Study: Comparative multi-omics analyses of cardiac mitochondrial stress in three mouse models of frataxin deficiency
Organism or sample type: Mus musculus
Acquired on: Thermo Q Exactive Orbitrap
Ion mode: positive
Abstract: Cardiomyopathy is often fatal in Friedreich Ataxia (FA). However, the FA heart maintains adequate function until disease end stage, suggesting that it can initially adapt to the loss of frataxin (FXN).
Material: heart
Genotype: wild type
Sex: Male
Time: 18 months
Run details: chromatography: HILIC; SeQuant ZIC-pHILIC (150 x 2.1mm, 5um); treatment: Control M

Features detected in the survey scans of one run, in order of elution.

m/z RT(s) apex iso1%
182.009 323 3.6e4 -
312.111 323 3.3e4 -
115.123 323 3.1e4 -
234.077 324 3.3e5 10
407.098 324 3.2e5 -
479.192 324 1.8e5 -
633.168 324 1.5e5 25
454.023 324 5.1e4 -
617.190 324 3.9e4 -
426.027 324 3.6e4 -
209.150 324 3.5e4 -
348.031 324 3.2e4 -
346.237 324 3.1e4 -
610.126 324 3.0e4 -
164.092 326 2.0e5 -
448.075 326 1.1e5 -
180.102 326 8.7e4 -
136.068 326 6.4e4 -
160.097 326 4.2e4 -
405.036 326 3.9e4 -
353.069 326 3.9e4 -
73.028 326 3.7e4 -
319.165 326 3.1e4 -
223.108 326 3.0e4 -
410.073 327 1.6e5 -
268.080 327 1.5e5 -
119.090 327 8.4e4 -
557.169 327 5.8e4 -
408.053 327 4.0e4 -
177.088 328 1.5e5 -
160.062 328 1.1e5 -
279.154 328 1.1e5 -
136.056 328 1.0e5 -
119.035 328 9.4e4 -
451.049 328 7.2e4 -
224.164 328 6.4e4 -
178.072 328 5.3e4 -
140.143 328 4.9e4 -
141.113 328 4.2e4 -
429.080 328 3.8e4 -
134.117 328 3.7e4 -
165.925 328 3.4e4 -
308.279 328 3.2e4 -
408.102 329 7.7e4 -
280.090 329 5.8e4 -
257.113 329 4.1e4 -
686.201 329 4.0e4 -
301.137 329 3.6e4 -
294.100 329 3.4e4 -
256.118 329 3.1e4 -
480.195 329 3.0e4 -
246.170 331 1.4e5 -
136.057 331 8.0e4 -
136.067 331 8.0e4 -
215.223 331 7.9e4 -
178.107 331 3.9e4 -
145.097 331 3.1e4 -
146.165 332 2.1e5 -
158.165 332 1.2e5 -
214.144 332 5.0e4 -
203.223 332 4.3e4 -
182.190 332 3.6e4 -
106.086 332 3.1e4 -
274.089 333 1.9e5 -
206.102 333 1.7e5 -
117.139 333 1.3e5 -
188.092 333 9.4e4 -
227.223 333 7.0e4 -
137.059 334 2.9e5 -
290.196 334 1.1e5 -
201.087 334 3.4e4 -
176.139 336 1.6e5 -
212.059 336 1.2e5 -
113.071 336 8.9e4 -
136.067 336 8.6e4 -
196.097 336 5.8e4 -
211.192 336 5.5e4 -
327.008 336 5.5e4 -
114.062 336 4.0e4 -
204.160 336 3.3e4 -
252.108 337 8.2e4 -
220.064 337 7.6e4 -
207.124 337 4.1e4 -
153.090 337 3.4e4 -
158.044 337 3.1e4 -
298.186 338 1.2e5 -
190.107 338 1.1e5 -
275.110 338 8.6e4 -
270.155 338 7.9e4 -
253.128 340 5.2e4 -
326.207 341 8.0e4 -
162.076 341 3.8e4 -
300.192 342 4.0e4 -
173.092 342 3.4e4 -
74.071 342 3.3e4 -
114.061 343 1.3e5 -
128.953 343 1.3e5 -
198.011 343 6.2e4 -
114.072 345 5.5e4 -
114.074 345 3.3e4 -
195.113 345 3.2e4 -
152.022 346 1.2e5 -
262.982 346 1.1e5 -
274.165 346 1.0e5 -
196.064 347 2.9e5 8
247.004 347 8.7e4 -
148.043 347 5.3e4 -
86.071 347 4.8e4 -
218.046 347 4.6e4 -
188.128 347 4.1e4 -
170.118 347 4.0e4 -
223.009 347 3.3e4 -
115.063 349 2.7e5 -
177.075 349 1.1e5 -
271.092 349 6.9e4 -
228.122 349 5.6e4 -
249.107 350 1.3e5 -
253.061 350 7.2e4 -
209.052 350 5.1e4 -
204.995 350 4.0e4 -
365.120 351 4.9e4 -
130.123 351 4.3e4 -
192.102 353 1.8e5 -
114.062 353 1.4e5 -
182.081 353 4.5e4 -
197.961 353 3.4e4 -
178.035 353 3.3e4 -
197.129 353 3.1e4 -
260.149 353 3.1e4 -
175.144 354 2.0e5 9
166.072 354 7.5e4 -
238.987 354 5.8e4 -
83.063 354 3.7e4 -
220.971 354 3.2e4 -
233.197 354 3.1e4 -
140.070 354 3.1e4 -
184.003 355 4.4e4 -
235.128 357 3.9e4 -
135.055 358 5.1e4 -
366.213 358 4.4e4 -
271.176 358 3.6e4 -
208.096 359 7.4e4 -
146.111 359 4.6e4 -
156.102 359 3.7e4 -
219.137 360 1.6e5 -
159.065 360 1.2e5 -
179.994 360 5.7e4 -
181.015 360 4.9e4 -
304.008 360 3.8e4 -
357.133 360 3.6e4 -
240.120 362 4.1e5 11
102.034 362 1.1e5 -
122.547 362 1.1e5 -
270.170 362 1.1e5 -
325.017 362 9.3e4 -
170.096 362 8.3e4 -
162.055 362 4.4e4 -
196.073 362 4.2e4 -
256.094 362 3.4e4 -
212.074 362 3.3e4 -
227.070 362 3.1e4 -
342.238 362 3.0e4 -
158.111 363 1.2e5 -
196.108 363 8.3e4 -
85.028 363 7.3e4 -
406.053 363 4.8e4 -
385.074 363 4.4e4 -
375.249 363 4.4e4 -
197.008 363 3.3e4 -
142.050 363 3.1e4 -
343.045 364 7.0e4 -
207.081 364 6.2e4 -
387.046 364 6.0e4 -
87.044 364 6.0e4 -
207.018 364 4.1e4 -
182.026 364 3.4e4 -
178.050 364 3.3e4 -
182.092 364 3.2e4 -
87.092 364 3.1e4 -
612.070 364 3.0e4 -
180.099 366 3.0e5 -
303.228 366 6.4e4 -
126.022 366 6.3e4 -
70.065 366 5.1e4 -
109.076 366 5.0e4 -
140.071 366 4.2e4 -
148.122 366 4.1e4 -
162.112 366 3.9e4 -
159.115 366 3.6e4 -
404.276 366 3.5e4 -
196.035 366 3.1e4 -
446.286 367 1.0e5 -
113.035 367 3.9e4 -
133.076 367 3.1e4 -
118.065 367 3.1e4 -
386.265 368 2.2e5 26
263.136 368 1.3e5 -
289.040 368 1.1e5 -
72.080 368 8.7e4 -
226.083 368 5.2e4 -
